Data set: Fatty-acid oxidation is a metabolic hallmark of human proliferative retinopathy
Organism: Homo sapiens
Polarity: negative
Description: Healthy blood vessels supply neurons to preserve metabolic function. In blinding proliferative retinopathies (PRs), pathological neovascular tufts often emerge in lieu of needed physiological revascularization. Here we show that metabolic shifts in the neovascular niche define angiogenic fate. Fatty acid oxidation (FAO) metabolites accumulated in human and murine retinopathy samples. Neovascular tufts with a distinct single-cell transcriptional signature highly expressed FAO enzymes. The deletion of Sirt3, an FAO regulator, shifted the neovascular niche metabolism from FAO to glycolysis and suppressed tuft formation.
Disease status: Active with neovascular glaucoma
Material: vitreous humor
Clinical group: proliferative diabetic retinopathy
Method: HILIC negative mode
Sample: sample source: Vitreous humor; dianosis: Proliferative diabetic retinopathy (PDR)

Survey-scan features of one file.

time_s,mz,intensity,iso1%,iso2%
425,117.019,4.0e5,-,-
425,145.051,5.5e5,-,-
425,187.098,4.2e5,-,-
425,173.082,2.3e5,-,-
426,175.025,6.5e5,-,-
426,159.066,3.7e5,5,-
426,88.040,3.5e5,-,-
426,212.065,3.1e5,-,-
426,141.011,1.3e5,-,-
426,175.037,1.8e5,-,-
426,175.050,1.7e5,-,-
426,108.996,1.0e6,-,-
426,99.045,3.7e5,-,-
426,212.066,2.9e5,-,-
427,175.061,2.5e5,-,-
427,131.035,1.2e6,-,-
427,212.086,3.0e5,-,-
427,145.051,7.0e5,-,-
427,425.292,4.0e5,-,-
428,117.019,5.9e5,-,-
428,142.999,3.2e5,-,-
428,191.056,2.5e5,-,-
428,145.051,6.9e5,-,-
429,141.011,1.3e5,-,-
430,152.986,1.8e5,-,-
430,177.040,9.3e5,-,-
430,129.019,3.5e5,-,-
430,119.017,4.1e5,-,-
431,129.019,4.8e5,-,-
431,87.045,4.3e5,-,-
431,172.966,2.1e5,-,-
431,113.024,1.2e5,-,-
431,73.029,9.9e5,-,-
431,108.996,9.4e5,-,-
432,71.014,4.2e5,6,-
432,129.019,3.9e5,-,-
433,212.089,1.2e5,-,-
433,133.014,6.2e5,-,-
433,117.015,2.9e5,-,-
433,212.065,3.0e5,-,-
434,108.996,9.6e5,-,-
435,142.999,2.7e5,-,-
435,408.284,2.5e5,-,-
436,141.011,1.3e5,-,-
436,554.372,2.2e5,-,-
437,205.035,2.1e5,-,-
437,175.050,1.7e5,-,-
437,134.018,8.2e5,-,-
437,108.996,8.3e5,-,-
437,135.030,7.9e5,-,-
437,141.022,1.3e5,-,-
438,142.999,2.8e5,-,-
438,72.993,1.4e5,-,-
438,212.089,1.2e5,-,-
438,71.014,5.5e5,-,-
438,212.065,3.5e5,-,-
439,108.996,9.6e5,-,-
439,172.950,2.0e5,-,-
439,177.040,9.3e5,-,-
439,141.012,1.3e5,-,-
439,135.030,8.1e5,-,-
439,142.999,2.5e5,-,-
439,599.381,1.6e5,-,-
439,212.085,2.8e5,-,-
439,213.074,1.8e5,-,-
440,212.066,3.0e5,-,-
440,172.965,1.9e5,-,-
440,134.018,1.0e6,3,-
440,85.029,2.5e5,-,-
441,142.999,2.4e5,-,-
441,112.040,4.6e5,-,-
441,108.996,9.5e5,-,-
442,148.033,2.3e5,-,-
442,99.045,5.6e5,8,-
442,135.030,5.7e5,-,-
442,119.017,4.2e5,-,-
442,115.040,2.4e5,-,-
443,172.951,2.1e5,-,-
443,212.089,1.3e5,-,-
443,135.030,5.5e5,-,-
444,357.062,3.0e5,-,-
444,108.996,9.6e5,-,-
444,142.021,5.7e5,-,-
444,142.999,3.1e5,-,-
445,172.950,2.7e5,-,-
445,141.012,1.3e5,-,-
446,129.019,3.7e5,-,-
446,108.996,9.9e5,-,-
446,173.082,1.9e5,-,-
448,87.045,7.1e5,-,-
448,105.019,1.4e6,-,-
448,172.952,2.1e5,-,-
448,175.061,1.8e5,-,-
449,89.024,1.5e6,-,-
449,131.035,5.9e5,-,-
450,131.035,7.0e5,8,-
450,511.328,1.6e6,-,-
450,73.029,9.8e5,5,-
451,105.019,1.5e6,-,-
451,485.313,6.4e5,-,-
451,136.991,3.0e5,-,-
451,175.036,1.8e5,-,-
451,175.025,5.4e5,-,-
451,119.017,4.2e5,-,-
452,163.025,3.0e5,-,-
452,119.035,2.9e5,-,-
452,105.019,1.6e6,-,-
453,476.291,1.3e5,-,-
453,105.019,1.5e6,-,-
453,129.019,3.6e5,-,-
455,138.971,5.8e5,-,-
455,205.072,1.7e5,-,-
456,118.999,3.7e5,-,-
456,108.996,1.0e6,-,-
456,100.988,1.6e5,-,-
456,212.086,3.1e5,-,-
457,166.044,1.5e5,-,-
457,129.019,7.0e5,7,-
457,147.030,3.9e5,5,-
457,100.988,1.7e5,-,-
458,209.030,1.6e6,9,2
458,115.004,1.3e6,-,-
458,108.996,9.7e5,-,-
458,135.030,5.5e5,-,-
458,118.999,5.0e5,-,-
458,119.017,4.2e5,-,-
458,85.029,3.0e5,-,-
458,142.999,2.9e5,-,-
458,172.950,2.3e5,-,-
460,108.996,9.8e5,-,-
460,95.980,4.4e5,-,-
460,119.017,3.8e5,-,-
461,135.030,5.3e5,-,-
461,212.067,2.9e5,-,-
461,142.999,2.4e5,-,-
461,175.051,1.7e5,-,-
462,119.017,3.7e5,-,-
463,117.019,5.5e5,-,-
463,142.999,2.4e5,-,-
463,96.960,6.9e5,-,-
463,172.952,2.6e5,-,-
463,486.316,1.8e5,-,-
464,119.017,4.5e5,-,-
464,105.019,1.6e6,-,-
464,117.019,5.5e5,-,-
464,212.065,2.9e5,-,-
464,142.999,2.5e5,-,-
464,172.951,2.4e5,-,-
464,175.035,1.7e5,-,-
465,145.014,2.8e5,-,-
465,101.024,3.6e5,-,-
466,115.004,8.9e5,-,-
466,172.964,2.3e5,-,-
466,175.036,1.8e5,-,-
467,142.999,3.1e5,-,-
467,127.077,3.0e5,-,-
467,115.004,8.5e5,-,-
467,99.045,1.7e5,-,-
468,171.066,1.5e6,10,-
468,108.996,1.1e6,-,-
468,98.964,1.4e5,-,-
468,135.030,6.0e5,-,-
468,175.025,5.7e5,-,-
468,143.035,2.6e5,-,-
468,118.942,2.2e5,-,-
468,216.909,1.9e5,-,-
468,98.956,6.3e5,-,-
468,101.024,5.1e5,-,-
468,145.014,5.1e5,8,-
468,142.999,2.8e5,-,-
468,178.963,2.4e5,-,-
468,172.950,2.3e5,-,-
468,194.928,1.5e5,-,-
469,200.945,1.8e5,-,-
469,97.959,1.3e5,-,-
470,175.036,1.5e5,-,-
471,166.015,2.0e5,-,-
471,175.036,1.6e5,-,-
471,122.025,1.5e5,-,-
471,115.004,7.5e5,-,-
471,117.019,5.4e5,-,-
471,142.999,2.6e5,-,-
471,212.089,1.2e5,-,-
473,172.966,2.7e5,-,-
473,71.014,2.3e5,-,-
474,108.996,1.0e6,-,-
474,135.030,4.6e5,-,-
474,175.036,1.7e5,-,-
475,174.059,1.2e5,-,-
476,117.019,5.0e5,-,-
476,172.965,2.5e5,-,-
476,175.051,1.7e5,-,-
477,89.024,1.6e6,-,-
477,142.020,5.1e5,-,-
478,108.996,9.0e5,-,-
478,254.982,1.5e5,-,-
478,175.036,1.7e5,-,-
479,172.951,2.6e5,-,-
479,115.004,5.9e5,-,-
481,172.951,2.5e5,-,-
